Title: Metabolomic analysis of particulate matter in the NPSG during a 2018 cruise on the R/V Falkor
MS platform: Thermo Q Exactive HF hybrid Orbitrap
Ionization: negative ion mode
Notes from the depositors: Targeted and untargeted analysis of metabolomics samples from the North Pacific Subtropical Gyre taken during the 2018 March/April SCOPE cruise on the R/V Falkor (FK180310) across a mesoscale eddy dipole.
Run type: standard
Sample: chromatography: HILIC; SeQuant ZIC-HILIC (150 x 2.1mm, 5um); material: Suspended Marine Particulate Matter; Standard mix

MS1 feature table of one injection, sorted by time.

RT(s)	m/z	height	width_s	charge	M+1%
132	127.075	1.3e5	6	-	-
132	231.087	2.6e5	15	-	-
132	198.078	2.2e5	7	-	-
133	61.009	1.9e5	43	-	-
133	150.055	1.0e5	9	-	-
134	60.869	5.5e5	9	-	-
134	83.049	1.3e5	16	-	-
135	115.075	5.1e5	10	-	-
135	61.017	4.6e5	16	-	-
135	307.140	2.2e5	24	-	-
135	293.161	1.3e5	5	-	-
135	117.055	1.1e5	10	-	-
136	166.054	7.5e5	496	-	-
136	122.967	6.5e5	5	-	-
136	228.932	3.4e5	5	-	-
136	97.065	2.8e5	24	-	-
136	60.947	2.4e5	104	-	-
136	72.992	1.8e5	40	-	-
136	560.876	1.7e5	18	-	-
136	99.925	1.3e5	24	-	-
136	261.098	8.4e4	8	-	-
137	90.970	4.7e5	27	-	-
137	134.981	1.8e5	18	-	-
137	60.974	1.4e5	12	-	-
137	304.921	1.3e5	28	-	-
137	156.000	1.2e5	14	-	-
137	226.054	9.2e4	6	-	-
138	91.021	3.1e5	36	-	-
138	172.976	1.9e5	29	-	-
138	198.956	1.1e5	9	-	-
138	135.044	9.7e4	9	-	-
139	101.023	1.5e5	22	-	-
139	133.984	1.4e5	20	-	-
140	129.055	3.9e5	155	-	-
140	103.039	9.3e4	5	-	-
141	60.967	7.3e5	8	-	-
141	61.017	6.6e5	5	-	-
142	134.046	4.3e5	26	-	-
142	127.039	2.7e5	53	-	-
142	263.114	1.3e5	37	-	-
142	169.098	1.1e5	14	-	-
142	61.027	2.9e5	41	-	-
142	60.974	1.7e5	14	-	-
142	190.974	1.1e5	14	-	-
142	206.937	9.2e4	9	-	-
144	312.902	9.0e4	7	-	-
145	151.039	8.3e4	10	-	-
146	238.949	2.2e5	62	-	-
147	131.035	5.1e5	4	-	-
147	171.067	4.7e5	4	-	-
148	60.869	5.9e5	17	-	-
148	300.980	5.0e5	8	-	-
148	227.318	2.1e5	28	-	-
148	60.977	1.4e5	13	-	-
149	92.049	1.3e5	20	-	-
150	281.063	1.7e5	20	-	-
151	239.140	1.1e5	11	-	-
152	120.056	7.4e5	8	-	-
152	118.040	6.5e5	7	-	-
152	171.067	6.5e5	4	-	-
152	130.040	6.2e5	9	-	-
152	134.035	5.9e5	8	-	-
152	105.045	5.9e5	10	-	-
152	121.051	5.9e5	4	-	-
152	148.051	5.3e5	4	-	-
152	157.051	5.2e5	4	-	-
152	122.035	4.5e5	4	-	-
152	133.051	4.2e5	5	-	-
152	150.066	4.1e5	15	-	-
152	124.051	3.6e5	4	-	-
152	146.071	3.2e5	8	-	-
152	110.035	3.1e5	10	-	-
152	144.056	2.6e5	21	-	-
152	108.019	2.1e5	25	-	-
152	116.024	1.8e5	4	-	-
152	137.035	1.7e5	34	-	-
152	165.019	1.6e5	30	-	-
152	108.056	1.6e5	10	-	-
152	157.015	1.4e5	32	-	-
152	191.093	1.3e5	25	-	-
153	263.065	2.7e5	13	-	-
153	373.187	9.3e4	7	-	-
154	199.134	9.2e4	7	-	-
155	134.960	1.2e5	11	-	-
156	65.013	4.4e5	9	-	-
156	147.067	2.9e5	5	-	-
156	169.086	1.4e5	22	-	-
156	117.055	1.1e5	19	-	-
157	75.008	5.2e5	28	-	-
157	119.060	1.2e5	7	-	-
157	135.067	1.1e5	12	-	-
159	227.316	2.2e5	5	-	-
159	229.144	1.4e5	32	-	-
159	278.133	1.0e5	6	-	-
159	305.125	9.9e4	17	-	-
160	146.024	1.5e5	28	-	-
161	114.935	4.8e5	26	-	-
161	304.079	2.3e5	26	-	-
161	89.023	1.5e5	79	-	-
161	96.976	1.4e5	81	-	-
